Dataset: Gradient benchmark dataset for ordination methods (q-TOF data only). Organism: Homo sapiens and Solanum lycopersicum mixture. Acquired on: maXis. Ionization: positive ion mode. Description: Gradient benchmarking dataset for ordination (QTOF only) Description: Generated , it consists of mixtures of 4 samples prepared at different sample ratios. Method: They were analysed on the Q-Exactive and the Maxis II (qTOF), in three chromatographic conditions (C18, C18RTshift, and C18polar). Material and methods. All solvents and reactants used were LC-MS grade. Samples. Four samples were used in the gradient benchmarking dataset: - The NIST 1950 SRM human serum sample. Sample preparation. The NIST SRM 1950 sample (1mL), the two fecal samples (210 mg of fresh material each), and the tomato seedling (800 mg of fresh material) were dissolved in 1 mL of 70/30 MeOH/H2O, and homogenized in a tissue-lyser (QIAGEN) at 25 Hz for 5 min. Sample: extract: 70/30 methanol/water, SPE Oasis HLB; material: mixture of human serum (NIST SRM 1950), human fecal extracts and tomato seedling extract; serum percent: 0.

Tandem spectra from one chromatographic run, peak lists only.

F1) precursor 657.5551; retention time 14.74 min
109.1008	7
147.1198	7
173.1345	8
175.1505	7
177.1646	6
207.1377	6
215.1796	9
229.1951	9
243.2135	8
247.1730	9
247.2411	12
249.1864	6
261.1833	11
265.2560	9
283.2624	6
303.2337	7
357.2783	100
358.2871	14

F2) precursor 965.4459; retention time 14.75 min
519.2893	12
797.4104	5
797.5208	100
798.5062	24
799.5081	8
800.5220	6

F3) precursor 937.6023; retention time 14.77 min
229.1317	1
347.1035	2
365.1005	1
497.3118	1
513.0685	2
519.2902	3
659.3646	11
660.3573	5
681.3397	5
682.3597	2
775.5388	3
797.5218	10
798.5362	6
799.5219	2
935.1866	3
937.5893	100

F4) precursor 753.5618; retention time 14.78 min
95.0858	6
105.0724	7
133.1029	7
184.0737	15
261.2209	34
262.2176	6
313.2743	100
314.2794	16
335.2560	36
342.2794	10
573.4814	10
591.4914	6
627.4635	16
628.4703	9
709.3451	6
709.3909	14
711.3748	15
712.3709	8

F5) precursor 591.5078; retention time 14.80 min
95.0860	7
109.1018	10
121.1025	12
131.0874	6
135.1192	13
149.1343	10
159.1197	7
163.1504	7
173.1346	9
243.2119	8
257.2495	8
261.2217	51
262.2255	12
313.2745	100
314.2776	24
335.2583	60
336.2602	17
573.4876	10

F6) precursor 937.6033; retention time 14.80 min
313.2695	12
335.2592	11
659.3591	90
660.3654	45
681.3483	100
682.3474	27
775.5342	26
776.5323	10

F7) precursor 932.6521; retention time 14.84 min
135.1184	4
173.1335	5
239.2404	4
243.2108	9
261.2242	32
262.2266	9
313.2195	5
313.2742	100
314.2780	16
335.2580	76
336.2591	19
573.4902	26
574.4831	6
591.5071	6
681.3593	9

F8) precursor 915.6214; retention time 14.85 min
109.1013	5
159.1264	6
163.0642	7
257.2492	5
261.2209	30
313.2745	100
314.2807	17
317.2506	9
335.2596	51
336.2671	11
351.2278	4
369.2365	5
497.3146	5
573.4878	12
574.4944	6
735.5440	4

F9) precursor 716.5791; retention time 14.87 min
252.2692	23
264.2700	100
265.2738	17
272.2575	5
282.2809	11
506.4982	6
518.4945	17
519.4995	6
520.5074	4
536.5063	11

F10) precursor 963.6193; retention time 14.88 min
263.2264	15
338.2848	14
600.5098	16
683.3621	100
684.3654	54
685.3607	18
801.5460	34
802.5547	26

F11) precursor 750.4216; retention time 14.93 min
147.1165	6
166.1264	6
226.8905	6
255.1574	6
313.2739	24
335.2589	7
342.2802	18
358.2730	6
461.2843	7
467.3768	6
505.3553	7
625.4346	8
636.4697	6
709.3082	8
709.3764	100
710.3875	44
711.3787	42
712.3932	19

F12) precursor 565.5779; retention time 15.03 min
281.2945	15
282.2797	94
283.2827	23
299.3075	17
309.3266	17
310.3107	100
311.3144	26
327.3366	17
328.3370	5

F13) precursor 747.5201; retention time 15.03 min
184.0762	16
285.2453	4
313.1317	4
469.2770	23
493.2846	9
519.2890	7
520.2917	5
575.5071	8
617.4768	8
633.4428	14
634.4377	5
693.3685	5
709.3777	100
710.3858	28
711.3520	5

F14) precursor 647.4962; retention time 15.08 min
91.0543	18
121.1050	25
147.1163	24
189.1670	25
201.1599	18
235.0535	32
291.1213	30
313.2693	21
315.1975	34
335.2228	100
347.1858	52
391.2438	93
392.2458	41
441.2922	30
442.2933	26
479.2692	33
644.5249	21
645.4699	25

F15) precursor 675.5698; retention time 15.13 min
135.1186	8
161.1338	7
163.1519	8
175.1509	9
195.1412	8
201.1683	6
215.1827	11
221.1552	9
247.1715	11
261.1878	7
265.2557	12
275.2031	8
283.2641	7
311.2743	5
321.2623	7
339.2693	16
357.2798	100
358.2843	26

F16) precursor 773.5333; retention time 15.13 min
137.0598	35
143.0907	21
181.0938	24
184.0705	83
185.0796	27
211.0889	23
261.2276	25
277.1818	88
279.2120	35
311.2640	33
473.3085	23
481.2669	27
493.2703	30
495.2959	100
496.2994	28
519.2935	84
521.3104	21
613.4446	41

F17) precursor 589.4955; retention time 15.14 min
121.1038	10
133.1028	7
135.1178	13
161.1337	6
173.1328	5
261.2204	20
289.2529	6
311.2602	23
335.2597	11
336.2599	8
347.9699	6
355.3427	6
558.0216	19
559.0167	6
571.4644	15
572.4832	8
586.0657	6
587.5462	100

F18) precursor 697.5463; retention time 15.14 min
133.0946	5
159.1178	4
179.1066	4
183.0458	5
216.1830	4
238.1379	4
243.2094	7
261.2292	6
313.2752	4
323.2554	14
324.2589	4
339.2737	9
398.2749	4
401.2699	7
414.3015	7
417.2626	6
575.5128	4
697.5366	100

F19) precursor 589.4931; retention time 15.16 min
109.1007	19
119.0865	14
121.1013	25
123.1139	15
135.1184	21
149.1322	29
159.1180	14
173.1307	18
187.1487	17
237.2258	16
247.2063	21
261.2264	50
311.2574	88
325.2704	14
335.2577	66
515.4475	14
571.4769	20
587.5481	100

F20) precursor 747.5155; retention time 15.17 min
127.0407	5
307.2289	5
311.2616	4
313.2748	8
335.2589	5
469.2756	5
491.2615	100
492.2646	30
497.3058	46
498.3112	17
575.4980	4
709.3786	35
710.3843	13

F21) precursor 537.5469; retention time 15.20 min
281.2936	14
282.2791	100
283.2816	22
299.3069	12

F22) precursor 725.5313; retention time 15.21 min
95.0862	10
109.1003	15
121.1027	10
133.1038	8
135.1146	9
145.1014	7
149.1326	23
215.1821	21
216.1832	9
233.1952	25
239.2421	7
307.2260	50
308.2301	14
313.2743	100
314.2744	30
545.4516	11
597.4918	8
611.4691	7

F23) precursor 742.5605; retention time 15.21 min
97.1037	7
107.0890	9
135.1190	9
149.1351	8
184.0751	24
215.1785	16
216.1891	9
233.1929	33
307.2286	93
308.2291	15
313.2751	100
314.2810	21
491.2559	9
545.4546	32
546.4713	12
629.4816	11
630.4634	7
633.4732	8

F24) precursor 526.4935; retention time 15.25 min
109.1052	5
208.2032	4
224.2368	30
225.2445	6
236.2379	100
237.2424	18
254.2470	12

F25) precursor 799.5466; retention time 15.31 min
115.0774	5
184.0765	11
203.0518	5
243.0893	5
261.2286	7
335.2533	10
337.2768	11
497.3085	7
499.3188	5
519.2923	68
520.2935	20
521.3101	100
522.3118	19
523.2883	5
797.5237	4

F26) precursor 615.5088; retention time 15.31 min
109.1010	44
121.1022	52
133.1026	28
135.1192	41
147.1183	35
149.1371	54
161.1338	32
175.1483	42
259.2046	37
261.2218	60
263.2379	30
317.2857	28
335.2552	100
337.2735	85
523.4429	43
541.4592	27
597.4840	60
598.4910	44

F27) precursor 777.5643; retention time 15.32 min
133.1018	13
139.1155	12
149.1338	13
161.1356	11
184.0748	44
199.1491	10
201.1703	11
261.2211	33
263.2374	11
335.2574	71
336.2614	15
337.2725	100
338.2817	18
339.2866	13
371.2592	10
615.5052	16
723.5205	12
774.5276	11

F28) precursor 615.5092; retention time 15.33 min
95.0859	30
109.1009	43
121.1013	33
123.1181	36
133.1033	32
135.1184	52
147.1170	30
149.1361	42
159.1193	31
163.1490	32
173.1329	41
175.1494	30
261.2234	78
335.2574	84
337.2755	100
523.4482	36
597.4905	70
598.4857	32

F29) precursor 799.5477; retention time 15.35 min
203.0540	4
243.0844	5
335.2559	10
337.2714	6
338.2776	6
519.2927	94
520.2961	32
521.3083	100
522.3124	25

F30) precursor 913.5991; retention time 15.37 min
181.0447	4
419.2749	4
657.3426	11
659.3445	4
743.4593	3
799.5468	6
913.5869	100

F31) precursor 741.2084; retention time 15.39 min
149.0467	13
167.0575	65
225.0424	24
239.0960	47
262.2553	16
281.0508	30
285.0127	16
299.0619	100
300.0641	34
301.0636	23
304.2641	17
306.2783	18
344.9786	20
355.0710	20
359.0290	73
360.0270	24
415.0390	17
629.4806	12

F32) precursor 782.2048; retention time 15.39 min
184.0748	100
185.0771	6

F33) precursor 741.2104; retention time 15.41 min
149.0460	16
167.0573	45
225.0443	24
239.0961	37
240.0971	8
281.0510	15
285.0110	10
299.0628	100
300.0636	23
301.0616	13
341.0189	10
344.9781	16
355.0711	16
359.0292	54
360.0326	16
361.0257	9
415.0372	22
429.0867	9

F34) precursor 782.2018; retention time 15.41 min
184.0747	100
185.0797	5
223.0672	4
285.0112	4
299.0631	5
300.0654	5
301.0623	4
355.0705	7
356.0712	9
357.0681	10
358.0680	6
361.0247	6

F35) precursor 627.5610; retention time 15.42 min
119.0875	22
121.1016	19
123.1176	17
133.1035	24
147.1187	19
149.1336	28
161.1343	23
163.1496	31
175.1465	25
187.1504	29
189.1682	17
199.1484	20
201.1674	17
203.1824	18
229.1965	17
624.0381	100
625.0317	45
627.5538	34

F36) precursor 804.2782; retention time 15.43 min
146.9859	13
167.0545	16
184.0744	100
225.0432	28
226.0481	10
239.0967	15
299.0607	17
355.0724	13
359.0248	19
360.0291	16
361.0279	10
417.0367	10
468.0971	10
541.1226	16
621.4892	17
745.4730	10
800.5398	12
801.5400	13

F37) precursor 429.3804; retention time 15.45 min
135.0832	6
149.0985	15
159.1178	5
163.1136	15
165.0920	100
166.0972	14
175.1137	8
177.0919	28
177.1298	7
187.1162	4
190.1010	5
191.1087	21
201.1277	6
205.1243	25
215.1452	5
219.1397	12
233.1571	7
429.3741	11

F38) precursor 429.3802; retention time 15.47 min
135.0828	5
137.0980	6
149.0983	13
163.1128	15
165.0926	100
166.0960	10
175.1133	8
177.0928	20
177.1286	4
191.1081	21
201.1284	4
205.1234	23
219.1388	10
233.1567	6

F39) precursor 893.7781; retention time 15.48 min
163.1127	5
165.0926	27
166.0970	4
429.3726	100
430.3769	34
431.3788	5

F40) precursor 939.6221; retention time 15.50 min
103.0425	36
347.0913	40
659.3069	36
659.3516	63
683.3634	100
777.5631	36

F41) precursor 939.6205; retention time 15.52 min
100.1133	11
113.0977	10
175.1356	12
247.2421	9
313.2614	16
313.2980	9
314.2796	19
337.2601	21
405.1428	12
489.2346	9
497.2975	14
577.5186	10
659.3655	100
660.3661	46
683.3581	63
684.3627	31
777.5495	17
778.5474	11

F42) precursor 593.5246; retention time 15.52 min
95.0857	11
97.1026	5
123.1182	7
133.1018	7
147.1178	5
161.1362	6
189.1662	5
239.2370	10
245.2281	8
257.2460	12
263.2379	15
264.2424	4
313.2741	100
314.2768	29
337.2757	73
338.2780	14
575.5042	18
576.5128	7

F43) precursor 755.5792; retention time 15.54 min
109.1009	12
123.1215	8
133.1041	5
147.1175	6
148.9979	5
175.1425	6
184.0746	13
239.2361	8
263.2411	11
313.2753	100
314.2804	18
337.2737	82
338.2764	22
347.1847	8
371.2571	7
575.5004	33
576.5096	16
643.4510	6

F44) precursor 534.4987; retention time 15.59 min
149.1191	6
207.1391	5
250.2141	6
250.2513	14
254.2491	5
262.2547	72
263.2557	20
280.2655	12
281.2945	22
282.2815	100
299.3039	11
349.1877	7
426.7933	5
532.4270	6

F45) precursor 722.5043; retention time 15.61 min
148.9996	15
149.1330	8
439.2041	27
495.2668	100
496.2684	29
497.2703	10
507.3912	12
508.4027	9
551.3306	97
552.3329	49
595.4901	7
597.4807	9
607.3908	71
608.3959	24
611.4684	7
663.4568	31
664.4611	23
685.4418	31

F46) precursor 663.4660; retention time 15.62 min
383.1398	11
421.2644	4
439.2030	43
440.2053	9
495.2658	100
496.2685	30
497.2706	5
551.3286	46
552.3306	18
607.3911	21
608.3967	8

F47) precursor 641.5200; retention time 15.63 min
106.0517	13
121.0936	8
145.0619	34
149.1349	6
163.0682	6
219.2121	9
237.2221	100
238.2234	15
239.2272	6
266.2499	44
294.2429	40
295.2474	14
312.2515	12
313.2575	9
381.2736	17
382.2866	6
399.2858	29
641.5139	6

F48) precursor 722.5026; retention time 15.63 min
439.2025	13
495.2652	93
496.2694	36
497.2693	7
507.4016	5
551.3297	100
552.3305	30
553.3300	6
607.3896	71
608.3940	25
609.3854	6
663.4542	36
664.4523	15
665.4591	5
685.4362	26

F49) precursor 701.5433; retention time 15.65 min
109.0999	5
125.0223	4
184.0771	10
277.1793	4
323.2606	5
330.2438	4
401.2654	100
402.2715	21
403.2668	4
419.2732	6
522.5245	4
573.4835	9
575.5042	6
599.4913	5
642.5049	4
699.5442	7
701.5338	57

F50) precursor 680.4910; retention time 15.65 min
95.0862	17
113.0609	33
151.1501	13
161.1363	16
187.1546	13
219.2139	26
301.2556	100
302.2514	29
319.2655	38
439.2077	26
495.2700	75
496.2725	24
551.3331	74
552.3257	32
569.4520	13
607.3864	41
608.3987	15
663.4595	17

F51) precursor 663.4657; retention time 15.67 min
383.1408	10
439.2030	39
440.2068	10
495.2652	100
496.2701	30
497.2729	6
551.3279	51
552.3314	17
607.3913	22
608.3951	10
663.4574	7

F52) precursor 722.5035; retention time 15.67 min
439.2042	21
440.2079	7
495.2654	100
496.2669	32
497.2717	5
551.3284	99
552.3305	35
553.3336	5
607.3901	77
608.3923	29
609.3982	4
663.4541	38
664.4561	17
685.4344	22

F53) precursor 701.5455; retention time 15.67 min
323.2556	6
401.2667	100
402.2715	25
403.2722	5

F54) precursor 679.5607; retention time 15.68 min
113.0606	35
121.1029	8
149.1352	9
205.1593	10
219.2114	17
223.1728	9
245.2267	9
283.2412	11
301.2532	100
302.2559	14
319.2644	36
439.2074	10
495.2650	26
496.2742	10
551.3290	27
552.3303	15
607.3893	18
608.3934	11

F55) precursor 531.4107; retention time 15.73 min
147.0809	8
149.0959	13
149.1366	6
152.0800	6
164.0846	30
165.0909	100
166.0969	17
167.1040	5
205.1250	16
250.2535	6
256.2597	5
262.2558	34
263.2432	5
265.1088	15
430.3765	32
431.3901	21
432.3922	9
529.4604	9

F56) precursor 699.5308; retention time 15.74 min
321.2410	46
322.2429	7
401.2659	100
402.2652	11
575.4967	6
597.4897	5
697.5137	4

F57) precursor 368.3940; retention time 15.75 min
130.1599	10
159.1192	5
256.2646	10
309.1709	5
312.3274	23
313.3314	6
368.3888	100

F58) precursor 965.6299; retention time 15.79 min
108.0891	5
965.6246	100

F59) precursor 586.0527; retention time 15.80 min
95.0501	4
182.9710	16
185.1335	5
230.1391	4
268.9969	4
288.9361	6
329.9542	5
350.9403	5
393.9705	5
411.9808	5
433.9838	6
455.9825	6
475.9921	16
477.0001	5
558.0173	100
559.0258	23
586.0481	27

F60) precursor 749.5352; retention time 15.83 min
137.0609	19
184.0765	10
193.1569	15
277.1806	31
337.2769	14
342.2708	16
471.2910	13
493.2115	11
493.2747	100
494.2746	25
497.3112	56
498.3062	13
589.4274	12
622.4800	11
709.3773	18
711.3857	14
747.4708	12
747.5759	11
